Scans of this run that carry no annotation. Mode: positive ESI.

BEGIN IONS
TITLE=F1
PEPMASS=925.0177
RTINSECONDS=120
789.9915 4
922.0073 100
923.0102 47
END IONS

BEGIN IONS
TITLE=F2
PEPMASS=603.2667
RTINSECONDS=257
209.0507 5
227.0576 41
228.0605 6
245.0675 60
246.0727 4
263.0784 38
264.0845 8
281.0943 4
415.1635 100
416.1653 30
417.1726 9
433.1750 4
END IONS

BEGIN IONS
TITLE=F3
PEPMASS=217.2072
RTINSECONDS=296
131.0970 6
133.9298 6
161.1435 16
173.1445 5
217.2067 100
END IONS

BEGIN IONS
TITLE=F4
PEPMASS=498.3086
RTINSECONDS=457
133.0851 8
144.0734 5
177.1127 8
184.0730 22
221.1333 5
240.2327 5
495.2962 7
495.7987 5
496.8010 4
498.3073 100
END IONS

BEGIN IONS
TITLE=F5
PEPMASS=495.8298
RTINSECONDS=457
124.0794 21
133.0842 44
144.0770 40
177.1102 34
184.0711 100
185.0716 24
207.0475 24
289.1619 66
331.1729 22
333.1844 28
377.2107 25
448.1362 19
END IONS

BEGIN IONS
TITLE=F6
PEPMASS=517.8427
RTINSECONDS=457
133.0838 100
166.0886 61
177.1160 58
184.0751 94
188.1011 47
221.1378 52
289.1665 54
303.1145 44
END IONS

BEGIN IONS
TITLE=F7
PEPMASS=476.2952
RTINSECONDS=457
133.0863 10
144.0742 10
166.0846 4
289.1617 4
351.1291 16
352.1352 7
369.1400 19
370.1456 8
371.1359 6
387.1503 28
388.1516 5
405.1596 22
406.1684 5
407.1541 5
419.2266 5
473.2838 9
473.7865 10
476.2960 100
END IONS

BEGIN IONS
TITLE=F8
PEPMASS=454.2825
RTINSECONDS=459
133.0881 10
145.0156 5
177.1124 7
289.1638 10
333.1954 12
369.1379 6
405.1635 6
451.2681 12
454.2812 100
END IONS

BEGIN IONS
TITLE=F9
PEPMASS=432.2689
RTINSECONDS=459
289.1532 8
351.1275 15
369.1367 13
387.1513 32
405.1611 20
423.1690 7
429.2562 11
429.7617 9
430.2646 8
432.2684 100
END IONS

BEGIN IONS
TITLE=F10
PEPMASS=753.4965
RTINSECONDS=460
399.1799 9
400.1783 2
401.1767 2
753.4963 100
END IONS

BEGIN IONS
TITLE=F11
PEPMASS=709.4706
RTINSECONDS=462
399.1646 2
706.5590 2
709.4692 100
END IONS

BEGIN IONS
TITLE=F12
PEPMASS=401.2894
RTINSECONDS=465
296.2950 40
297.2975 11
298.3000 1
401.2888 100
END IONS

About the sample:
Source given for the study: Homo sapiens
Mass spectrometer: maXis
Material: child mattress dust
Health: no asthma
Title: Mattress Dust
